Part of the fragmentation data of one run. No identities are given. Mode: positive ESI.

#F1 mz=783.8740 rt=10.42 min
DOMINANT, 50-100%:
783.872
MINOR, 5-20%:
496.331
TRACE, 0-5%:
99.081 / 117.091 / 175.132 / 186.121 / 409.269 / 438.289 / 438.792 / 447.294 / 496.829 / 505.335 / 525.345 / 525.857 / 554.376 / 641.431 / 679.462 / 737.497

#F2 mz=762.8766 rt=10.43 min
DOMINANT, 50-100%:
117.093 / 175.133 / 380.246 / 438.288 / 447.291 / 467.309 / 496.335 / 525.350 / 554.372 / 583.395 / 737.504
MAJOR, 20-50%:
215.146 / 351.230 / 389.251 / 409.266 / 467.815 / 679.457 / 738.508

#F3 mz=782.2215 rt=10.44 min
DOMINANT, 50-100%:
409.261 / 438.287 / 467.309 / 467.816 / 496.331 / 525.349 / 554.369 / 679.460
MAJOR, 20-50%:
117.092 / 186.124 / 215.144 / 351.225 / 380.247 / 447.292 / 496.830 / 525.852 / 563.372 / 737.500

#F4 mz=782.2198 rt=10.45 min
DOMINANT, 50-100%:
409.265 / 438.289 / 467.312 / 467.812 / 496.334 / 496.835 / 505.337 / 525.353 / 554.375 / 737.496
MAJOR, 20-50%:
117.091 / 351.223 / 380.244 / 389.248 / 447.287 / 525.855 / 583.397 / 612.412

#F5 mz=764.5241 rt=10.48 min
DOMINANT, 50-100%:
764.526
MINOR, 5-20%:
117.092
TRACE, 0-5%:
115.076 / 157.124 / 175.133 / 409.266 / 438.289 / 447.290 / 467.311 / 467.806 / 468.320 / 496.331 / 496.836 / 525.862 / 583.894 / 621.428 / 679.476 / 737.509

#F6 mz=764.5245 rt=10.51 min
DOMINANT, 50-100%:
764.524
MINOR, 5-20%:
115.076 / 117.093 / 175.134 / 467.311 / 496.335 / 737.498
TRACE, 0-5%:
157.123 / 233.174 / 371.242 / 380.240 / 409.266 / 447.296 / 467.808 / 525.344 / 525.846 / 621.417 / 679.463

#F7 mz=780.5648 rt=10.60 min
DOMINANT, 50-100%:
409.269 / 438.289 / 467.309 / 496.331 / 525.351 / 554.373
MAJOR, 20-50%:
175.133 / 380.249 / 389.251 / 438.787 / 447.296 / 467.814 / 496.832 / 525.856 / 554.874 / 621.416 / 679.459 / 737.505

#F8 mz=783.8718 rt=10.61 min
DOMINANT, 50-100%:
783.873
MINOR, 5-20%:
438.286
TRACE, 0-5%:
157.123 / 371.243 / 380.249 / 389.247 / 409.268 / 438.788 / 447.290 / 467.309 / 496.331 / 525.352 / 525.850 / 554.871 / 563.377 / 583.391 / 679.463 / 737.503

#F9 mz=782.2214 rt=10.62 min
DOMINANT, 50-100%:
409.265 / 438.286 / 447.288 / 467.307 / 496.331 / 525.350 / 554.370 / 563.373
MAJOR, 20-50%:
380.247 / 389.254 / 467.810 / 496.829 / 505.334 / 525.845 / 554.873 / 583.390 / 679.463 / 737.507

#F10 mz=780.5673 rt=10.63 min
DOMINANT, 50-100%:
380.248 / 409.267 / 438.288 / 438.788 / 447.295 / 467.311 / 467.811 / 496.328 / 737.500
MAJOR, 20-50%:
117.092 / 351.224 / 389.249 / 409.769 / 496.829 / 525.852 / 554.365 / 554.870 / 583.895

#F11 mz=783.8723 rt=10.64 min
DOMINANT, 50-100%:
783.872
TRACE, 0-5%:
117.092 / 380.246 / 389.249 / 409.267 / 438.288 / 447.289 / 467.311 / 467.808 / 496.325 / 496.834 / 525.350 / 554.371 / 554.871 / 583.399 / 621.421 / 679.463 / 737.500

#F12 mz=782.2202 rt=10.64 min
DOMINANT, 50-100%:
117.091 / 409.267 / 438.290 / 447.291 / 467.310 / 496.331 / 496.828 / 525.350
MAJOR, 20-50%:
175.132 / 331.209 / 380.243 / 389.249 / 409.767 / 438.787 / 467.811 / 525.855 / 554.868 / 583.895

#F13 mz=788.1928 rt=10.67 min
DOMINANT, 50-100%:
784.544 / 784.875
MAJOR, 20-50%:
784.204 / 785.205
MINOR, 5-20%:
783.875 / 785.542
TRACE, 0-5%:
99.081 / 177.120 / 788.198

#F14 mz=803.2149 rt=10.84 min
DOMINANT, 50-100%:
803.218
MAJOR, 20-50%:
783.540 / 783.874 / 784.206
MINOR, 5-20%:
117.093 / 438.292 / 467.306 / 583.389 / 612.409 / 679.475 / 784.422 / 784.486 / 784.542 / 784.876

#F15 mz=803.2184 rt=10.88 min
DOMINANT, 50-100%:
803.220
MAJOR, 20-50%:
784.204
MINOR, 5-20%:
496.830 / 554.367 / 679.450 / 738.509 / 783.545 / 783.878 / 784.549 / 784.879
TRACE, 0-5%:
157.104 / 186.124 / 409.271 / 447.287 / 467.831 / 555.373 / 594.412

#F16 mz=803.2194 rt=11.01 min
DOMINANT, 50-100%:
803.219
MINOR, 5-20%:
783.538 / 783.870
TRACE, 0-5%:
175.133 / 273.190 / 389.257 / 438.290 / 447.290 / 467.311 / 467.809 / 496.325 / 505.330 / 525.360 / 583.385 / 612.913 / 737.504 / 784.202 / 784.543

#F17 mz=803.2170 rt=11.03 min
DOMINANT, 50-100%:
803.220
MINOR, 5-20%:
438.286 / 783.534 / 783.876
TRACE, 0-5%:
409.269 / 438.789 / 447.296 / 467.310 / 467.805 / 496.332 / 496.831 / 525.352 / 525.862 / 554.381 / 621.415 / 679.461 / 784.212 / 784.541

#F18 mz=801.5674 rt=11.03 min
DOMINANT, 50-100%:
409.266 / 438.289 / 467.310 / 496.328 / 525.346 / 525.855 / 563.374 / 783.540 / 783.875
MAJOR, 20-50%:
117.092 / 186.126 / 331.212 / 389.253 / 505.338 / 554.368 / 583.390 / 641.432 / 737.507

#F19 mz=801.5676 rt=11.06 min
DOMINANT, 50-100%:
117.094 / 380.744 / 389.251 / 409.269 / 438.287 / 467.303 / 496.829 / 525.353 / 583.390 / 679.464 / 737.509 / 783.539 / 783.874 / 784.198
MAJOR, 20-50%:
351.230 / 438.793 / 525.849 / 554.379

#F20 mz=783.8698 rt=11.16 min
DOMINANT, 50-100%:
783.872
MINOR, 5-20%:
554.372
TRACE, 0-5%:
80.953 / 99.083 / 157.104 / 313.199 / 365.134 / 409.772 / 438.286 / 447.297 / 467.305 / 467.805 / 496.827 / 505.336 / 524.343 / 525.348 / 612.413 / 679.466

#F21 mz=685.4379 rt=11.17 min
DOMINANT, 50-100%:
685.435
TRACE, 0-5%:
193.087 / 195.100 / 197.080 / 683.428

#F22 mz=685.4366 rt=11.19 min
DOMINANT, 50-100%:
685.435
TRACE, 0-5%:
80.951 / 123.043 / 176.066 / 209.078 / 683.351 / 683.564

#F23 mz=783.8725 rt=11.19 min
DOMINANT, 50-100%:
783.873
MINOR, 5-20%:
679.461
TRACE, 0-5%:
380.233 / 389.252 / 438.291 / 496.324 / 525.352 / 554.374

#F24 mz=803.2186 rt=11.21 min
DOMINANT, 50-100%:
803.220
TRACE, 0-5%:
117.092 / 175.131 / 389.257 / 409.270 / 438.293 / 438.786 / 447.302 / 467.310 / 467.810 / 496.334 / 496.829 / 525.349 / 525.844 / 554.374 / 554.874 / 612.910 / 795.537

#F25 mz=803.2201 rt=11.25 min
DOMINANT, 50-100%:
803.219
TRACE, 0-5%:
175.132 / 380.247 / 389.254 / 409.266 / 409.775 / 438.290 / 438.793 / 447.296 / 467.309 / 467.810 / 496.333 / 525.352 / 554.378 / 554.871 / 583.395 / 621.417 / 795.544

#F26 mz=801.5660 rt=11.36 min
DOMINANT, 50-100%:
438.288 / 438.786 / 496.327 / 525.357 / 554.368 / 583.397 / 737.500
MAJOR, 20-50%:
186.121 / 351.222 / 409.264 / 447.291 / 467.306 / 467.809 / 496.832 / 525.849 / 583.893 / 679.456 / 795.533

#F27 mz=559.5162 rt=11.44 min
DOMINANT, 50-100%:
559.515
MINOR, 5-20%:
90.978 / 253.135 / 337.104
TRACE, 0-5%:
132.989

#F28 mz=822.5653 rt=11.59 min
DOMINANT, 50-100%:
822.568
MAJOR, 20-50%:
802.878
MINOR, 5-20%:
186.124 / 803.219 / 803.553 / 803.885
TRACE, 0-5%:
117.092 / 390.254 / 409.266 / 467.310 / 505.334 / 525.350 / 621.412 / 737.510

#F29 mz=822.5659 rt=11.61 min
DOMINANT, 50-100%:
822.567
MINOR, 5-20%:
802.891 / 803.212 / 803.557 / 803.886
TRACE, 0-5%:
140.077 / 184.978 / 233.174 / 389.252 / 409.263 / 438.297 / 467.306 / 525.843 / 795.549

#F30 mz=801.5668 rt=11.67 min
DOMINANT, 50-100%:
117.090 / 215.145 / 342.219 / 371.239 / 380.248 / 409.259 / 438.292 / 447.293 / 467.305 / 496.344 / 505.328 / 525.358 / 554.370 / 583.398 / 612.407 / 679.463 / 727.492 / 795.531

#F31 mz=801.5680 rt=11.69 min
DOMINANT, 50-100%:
438.288 / 447.290 / 467.312 / 467.813 / 496.336 / 505.336 / 525.352 / 525.845 / 554.369
MAJOR, 20-50%:
157.104 / 158.966 / 175.134 / 371.242 / 437.291 / 612.408 / 612.911 / 737.501 / 795.544

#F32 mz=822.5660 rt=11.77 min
DOMINANT, 50-100%:
822.567
TRACE, 0-5%:
115.078 / 216.923 / 380.247 / 409.267 / 438.286 / 467.315 / 467.812 / 496.328 / 525.851 / 612.909 / 679.487 / 737.485 / 795.535 / 802.887 / 803.228 / 803.560 / 803.893

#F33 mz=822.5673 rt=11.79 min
DOMINANT, 50-100%:
822.566
TRACE, 0-5%:
99.080 / 157.122 / 158.963 / 216.924 / 218.920 / 226.953 / 438.282 / 447.292 / 496.328 / 496.832 / 554.372 / 584.396 / 612.417 / 802.882 / 803.222 / 803.554 / 804.214

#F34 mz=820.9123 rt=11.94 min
DOMINANT, 50-100%:
186.123 / 216.925 / 226.950 / 409.272 / 438.295 / 467.305 / 496.334 / 554.368
MAJOR, 20-50%:
175.137 / 351.227 / 438.792 / 467.809 / 525.349 / 554.877 / 583.400 / 612.412 / 737.498 / 802.880

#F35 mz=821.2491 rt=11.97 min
DOMINANT, 50-100%:
438.289 / 467.811 / 496.331 / 554.369 / 612.409
MAJOR, 20-50%:
409.264 / 409.769 / 438.783 / 447.292 / 467.311 / 496.829 / 554.875 / 583.886 / 613.407 / 679.451 / 795.555 / 802.873 / 815.119

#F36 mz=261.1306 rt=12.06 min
DOMINANT, 50-100%:
261.130
MINOR, 5-20%:
161.096 / 164.108 / 175.111 / 189.089 / 190.085 / 206.116 / 220.167 / 245.152
TRACE, 0-5%:
203.102

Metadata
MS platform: maXis
Run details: run type: blank
Study: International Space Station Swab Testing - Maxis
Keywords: International Space Station, ISS, Swabs, Test
